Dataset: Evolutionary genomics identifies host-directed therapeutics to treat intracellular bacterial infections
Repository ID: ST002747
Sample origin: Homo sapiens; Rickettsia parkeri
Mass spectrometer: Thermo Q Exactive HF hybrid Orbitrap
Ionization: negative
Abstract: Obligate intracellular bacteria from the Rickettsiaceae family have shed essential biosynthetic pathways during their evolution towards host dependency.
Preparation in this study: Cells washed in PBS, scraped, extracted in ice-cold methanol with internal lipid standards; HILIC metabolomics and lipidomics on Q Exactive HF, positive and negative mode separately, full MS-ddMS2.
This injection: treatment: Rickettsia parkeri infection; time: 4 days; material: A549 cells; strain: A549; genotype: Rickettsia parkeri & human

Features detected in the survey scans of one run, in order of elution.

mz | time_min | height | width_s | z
112.040 | 8.32 | 9.4e4 | 4 | -
256.991 | 8.33 | 1.0e5 | 3 | -
159.077 | 8.33 | 1.1e6 | 3 | 1
213.011 | 8.33 | 9.5e5 | 6 | 1
143.046 | 8.33 | 7.5e5 | 5 | -
309.109 | 8.33 | 5.3e5 | 5 | 1
289.027 | 8.33 | 4.6e5 | 4 | 1
355.075 | 8.33 | 3.9e5 | 4 | 1
240.030 | 8.33 | 2.3e5 | 5 | -
245.021 | 8.33 | 2.0e5 | 5 | -
275.011 | 8.33 | 1.2e5 | 5 | -
199.016 | 8.33 | 1.0e5 | 4 | -
311.008 | 8.33 | 9.4e4 | 4 | -
360.087 | 8.35 | 3.7e5 | 3 | 1
271.956 | 8.35 | 1.0e5 | 5 | -
295.094 | 8.35 | 5.4e5 | 3 | 1
248.960 | 8.35 | 1.8e5 | 2 | -
181.072 | 8.35 | 1.2e5 | 2 | -
381.145 | 8.35 | 1.0e5 | 3 | -
316.948 | 8.35 | 9.8e4 | 2 | -
61.988 | 8.36 | 8.3e5 | 2 | -
236.078 | 8.37 | 1.4e5 | 3 | -
187.942 | 8.38 | 7.3e5 | 4 | -
219.955 | 8.38 | 6.9e5 | 4 | 1
232.932 | 8.38 | 6.4e5 | 4 | 1
115.004 | 8.38 | 3.9e5 | 3 | -
191.020 | 8.38 | 3.3e5 | 6 | 1
260.958 | 8.38 | 1.7e5 | 2 | -
209.926 | 8.38 | 1.2e5 | 3 | -
195.051 | 8.38 | 1.2e5 | 4 | -
177.076 | 8.38 | 1.2e5 | 5 | -
287.942 | 8.38 | 1.0e5 | 3 | -
61.988 | 8.39 | 1.1e6 | 6 | -
359.194 | 8.39 | 1.7e5 | 2 | 1
233.930 | 8.39 | 1.6e5 | 4 | -
215.033 | 8.39 | 1.2e5 | 4 | -
245.114 | 8.40 | 6.2e5 | 3 | 1
267.099 | 8.40 | 2.2e5 | 2 | 1
248.071 | 8.40 | 1.0e5 | 2 | -
211.001 | 8.41 | 1.9e5 | 4 | -
516.157 | 8.41 | 1.2e5 | 3 | 1
496.129 | 8.42 | 3.8e5 | 3 | 1
480.112 | 8.42 | 2.1e5 | 3 | 1
494.128 | 8.42 | 1.2e5 | 3 | 1
179.056 | 8.42 | 9.5e4 | 7 | -
382.136 | 8.42 | 1.4e5 | 3 | 1
244.130 | 8.43 | 5.6e5 | 3 | 1
91.019 | 8.43 | 2.1e5 | 2 | -
91.005 | 8.43 | 1.5e5 | 2 | -
241.012 | 8.44 | 1.6e5 | 3 | -
377.086 | 8.44 | 3.0e5 | 3 | 1
387.115 | 8.44 | 2.0e5 | 3 | 1
290.088 | 8.44 | 1.4e5 | 4 | 1
404.105 | 8.44 | 1.3e5 | 2 | -
160.061 | 8.44 | 1.3e5 | 3 | -
196.028 | 8.45 | 1.3e5 | 3 | -
308.125 | 8.46 | 2.7e5 | 3 | 1
231.099 | 8.46 | 1.1e5 | 3 | -
146.939 | 8.47 | 8.8e5 | 70 | -
326.903 | 8.47 | 1.2e5 | 10 | -
192.929 | 8.47 | 1.1e5 | 66 | -
277.070 | 8.47 | 2.9e5 | 3 | -
241.093 | 8.47 | 1.5e5 | 3 | -
126.881 | 8.47 | 1.0e5 | 4 | -
243.099 | 8.48 | 5.5e5 | 3 | 1
189.088 | 8.48 | 2.9e5 | 4 | 1
172.868 | 8.48 | 1.1e5 | 6 | -
264.882 | 8.49 | 1.1e5 | 10 | -
170.871 | 8.49 | 2.0e5 | 6 | -
180.900 | 8.49 | 1.8e5 | 8 | -
126.881 | 8.49 | 9.5e4 | 2 | -
146.966 | 8.50 | 1.3e5 | 6 | -
258.916 | 8.50 | 2.1e5 | 15 | -
196.894 | 8.50 | 1.8e5 | 10 | -
188.933 | 8.50 | 1.2e5 | 73 | -
187.861 | 8.51 | 1.2e5 | 5 | -
216.928 | 8.51 | 9.5e4 | 11 | -
61.988 | 8.51 | 8.8e5 | 2 | -
221.903 | 8.53 | 2.4e5 | 21 | -
102.949 | 8.53 | 1.6e5 | 40 | -
299.958 | 8.53 | 9.3e4 | 3 | -
240.076 | 8.53 | 6.9e5 | 3 | 1
164.039 | 8.53 | 4.1e5 | 3 | -
91.019 | 8.53 | 2.5e5 | 3 | -
297.962 | 8.53 | 1.4e5 | 3 | -
386.007 | 8.53 | 1.2e5 | 3 | 1
230.047 | 8.53 | 1.2e5 | 3 | -
308.064 | 8.53 | 1.2e5 | 3 | -
171.083 | 8.54 | 9.7e5 | 3 | -
270.066 | 8.54 | 3.4e5 | 3 | -
318.019 | 8.54 | 3.4e5 | 3 | 1
292.048 | 8.54 | 2.7e5 | 3 | -
90.987 | 8.54 | 2.4e5 | 3 | -
208.066 | 8.54 | 2.2e5 | 3 | -
345.185 | 8.54 | 2.2e5 | 3 | -
367.167 | 8.54 | 1.7e5 | 2 | -
445.110 | 8.54 | 9.7e4 | 2 | -
359.023 | 8.55 | 3.0e5 | 3 | 1
194.946 | 8.55 | 1.2e5 | 10 | -
366.215 | 8.55 | 2.5e5 | 4 | 1
